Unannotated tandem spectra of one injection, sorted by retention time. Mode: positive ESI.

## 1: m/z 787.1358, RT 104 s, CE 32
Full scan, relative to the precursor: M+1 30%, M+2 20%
70.0288 12; 184.9643 26; 202.9761 13; 226.9742 38; 238.9751 74; 240.9901 17; 244.9863 14; 250.9750 12; 253.9862 6; 256.9833 17; 258.9998 7; 268.9843 27; 278.9812 100; 298.9953 40; 317.0063 75; 411.0240 74; 431.0349 9; 543.0652 41

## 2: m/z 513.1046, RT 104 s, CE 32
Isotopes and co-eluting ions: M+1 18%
157.0078 40; 171.0237 13; 175.0194 21; 191.0247 27; 215.0225 30; 227.0255 21; 229.0386 57; 239.0255 21; 241.0311 22; 257.0352 100; 259.0391 19; 267.0629 30; 268.0608 13; 269.0395 40; 285.0418 44; 287.0474 25; 371.0650 15; 401.0755 13

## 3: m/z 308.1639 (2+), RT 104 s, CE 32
70.0653 100; 84.0444 30; 86.0969 32; 87.0551 17; 110.0590 29; 112.0869 39; 116.0709 38; 128.0704 36; 132.1011 15; 136.0755 25; 165.0545 23; 166.1150 41; 175.1192 52; 208.0965 29; 230.6364 67; 286.6431 38; 287.1469 18; 299.6527 26

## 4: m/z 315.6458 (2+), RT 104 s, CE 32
70.0653 100; 84.0445 13; 86.0970 6; 102.0560 6; 112.0869 8; 116.0707 50; 201.0095 8; 219.0204 11; 226.5982 8; 249.6000 10; 270.0536 7; 298.0475 11; 383.1680 15; 426.2108 6; 469.2196 4; 497.2101 21; 498.1957 31; 499.1991 6

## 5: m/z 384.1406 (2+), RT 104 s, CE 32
57.8979 11; 70.0651 16; 254.1239 36; 260.5824 16; 267.0375 19; 269.0945 20; 284.0682 31; 326.6070 19; 375.1346 75; 375.6309 29; 384.1385 100

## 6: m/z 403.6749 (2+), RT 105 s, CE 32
57.6269 22; 60.4541 25; 84.0450 29; 84.0815 44; 91.3941 21; 109.5030 25; 110.0715 80; 129.1025 48; 250.0856 27; 330.6312 25; 372.6745 86; 381.6814 100; 477.2989 25

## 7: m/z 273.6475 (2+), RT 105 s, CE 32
70.0288 72; 72.0810 57; 84.0446 16; 84.0808 34; 101.0712 19; 129.1024 100; 130.0861 19; 145.0609 23; 147.1138 31; 157.0976 17; 169.9542 14; 173.0563 14; 226.1187 41; 240.1363 12; 257.1612 25; 258.1441 56; 275.1667 19; 431.2620 46

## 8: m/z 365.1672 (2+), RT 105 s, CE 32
70.0652 93; 87.0560 44; 88.0394 22; 98.0238 11; 113.0346 19; 114.4241 10; 116.0706 62; 184.0701 11; 191.0117 11; 221.0685 74; 235.0649 30; 243.5797 100; 318.6259 17; 348.1376 16; 386.2090 13; 407.0837 10; 501.2434 17; 615.2517 12

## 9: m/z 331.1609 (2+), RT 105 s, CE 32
72.0809 100; 84.0808 31; 88.0394 49; 127.0500 14; 129.1022 96; 134.0454 11; 145.0603 29; 169.0582 14; 173.0557 20; 209.0922 14; 226.1188 35; 239.1511 27; 240.1347 35; 244.1302 10; 262.1397 23; 372.1850 25; 373.1714 40; 390.1986 23

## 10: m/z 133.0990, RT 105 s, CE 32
69.0699 3; 70.0734 9; 86.0966 23; 87.1001 100

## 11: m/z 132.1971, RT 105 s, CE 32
69.0700 9; 86.0965 100; 87.1004 3

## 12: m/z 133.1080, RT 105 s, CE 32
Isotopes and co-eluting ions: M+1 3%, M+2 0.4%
69.0701 3; 70.0734 9; 86.0965 25; 87.1001 100; 133.1052 4

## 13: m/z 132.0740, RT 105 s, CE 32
69.0701 9; 86.0965 100

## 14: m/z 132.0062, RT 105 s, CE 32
69.0700 10; 86.0964 100

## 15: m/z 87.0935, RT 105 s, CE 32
53.0027 3; 54.0061 3; 57.0578 7; 58.0604 11; 59.0692 6; 68.0580 2; 69.0700 10; 70.0733 100; 74.0153 2; 84.9663 2

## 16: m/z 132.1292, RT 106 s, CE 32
69.0701 9; 86.0965 100; 87.1002 3

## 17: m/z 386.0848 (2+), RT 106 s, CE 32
57.0337 15; 85.0285 18; 113.0347 37; 115.0390 27; 133.0496 56; 150.9816 14; 168.9919 25; 198.0291 18; 207.0347 16; 208.0362 26; 223.0027 18; 263.0080 44; 264.0508 100; 264.5519 15; 281.0213 16; 283.0225 12; 395.0507 49; 413.0653 12

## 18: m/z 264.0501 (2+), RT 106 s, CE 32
57.0338 9; 73.0283 5; 85.0284 8; 86.0965 73; 87.1004 7; 110.9753 6; 113.0346 11; 115.0389 9; 132.1020 100; 133.0496 14; 133.1055 16; 150.9814 10; 168.9921 19; 187.0027 12; 223.0024 7; 253.0135 6; 281.0187 11; 395.0499 5

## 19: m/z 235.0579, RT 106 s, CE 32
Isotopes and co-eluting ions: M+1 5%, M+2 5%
59.0115 56; 59.0185 45; 70.0654 64; 71.0680 39; 99.8730 25; 132.9885 47; 149.0815 32; 175.0032 45; 176.0052 94; 182.8875 25; 193.0129 33; 194.0141 100; 218.1023 28; 219.0878 29

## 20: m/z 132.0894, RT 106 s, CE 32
69.0701 9; 86.0965 100

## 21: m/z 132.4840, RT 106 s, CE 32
69.0701 10; 86.0965 100; 87.1002 7

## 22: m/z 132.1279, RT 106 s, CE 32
69.0700 9; 86.0965 100; 87.1001 3

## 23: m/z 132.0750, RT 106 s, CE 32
69.0700 8; 86.0964 100

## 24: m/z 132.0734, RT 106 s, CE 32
69.0701 9; 86.0965 100

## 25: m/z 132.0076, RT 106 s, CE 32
69.0700 8; 86.0965 100

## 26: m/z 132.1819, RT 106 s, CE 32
69.0700 9; 86.0964 100; 87.1002 4

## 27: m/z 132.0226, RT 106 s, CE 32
69.0701 9; 86.0965 100

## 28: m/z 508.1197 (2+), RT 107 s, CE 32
113.0346 28; 115.0389 14; 133.0498 30; 208.0350 16; 263.0111 21; 264.0496 100; 264.5515 19; 333.0481 15; 350.0622 13; 375.0971 20; 391.0851 28; 393.1067 21; 395.0541 34; 413.0533 12; 417.1061 21; 460.1096 18; 461.0935 19; 478.1220 93

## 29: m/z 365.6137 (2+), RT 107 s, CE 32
70.0653 62; 87.0554 25; 88.0395 14; 104.1063 10; 113.0352 13; 116.0707 40; 132.9879 10; 192.0244 24; 212.0641 9; 221.0685 73; 221.5692 11; 235.0674 20; 243.5792 100; 244.0788 19; 246.0746 19; 262.0303 12; 348.1336 13; 501.2394 12

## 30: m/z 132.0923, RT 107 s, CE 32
69.0701 9; 86.0965 100

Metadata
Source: Homo sapiens
MS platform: Thermo Q Exactive HF-X Orbitrap
Study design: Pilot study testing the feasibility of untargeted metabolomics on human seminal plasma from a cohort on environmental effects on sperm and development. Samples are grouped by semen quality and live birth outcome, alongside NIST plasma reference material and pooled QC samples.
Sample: clinical group: normal semen quality; material: seminal plasma; birth outcome: Not-live birth; seminal quality: NSQ
Study: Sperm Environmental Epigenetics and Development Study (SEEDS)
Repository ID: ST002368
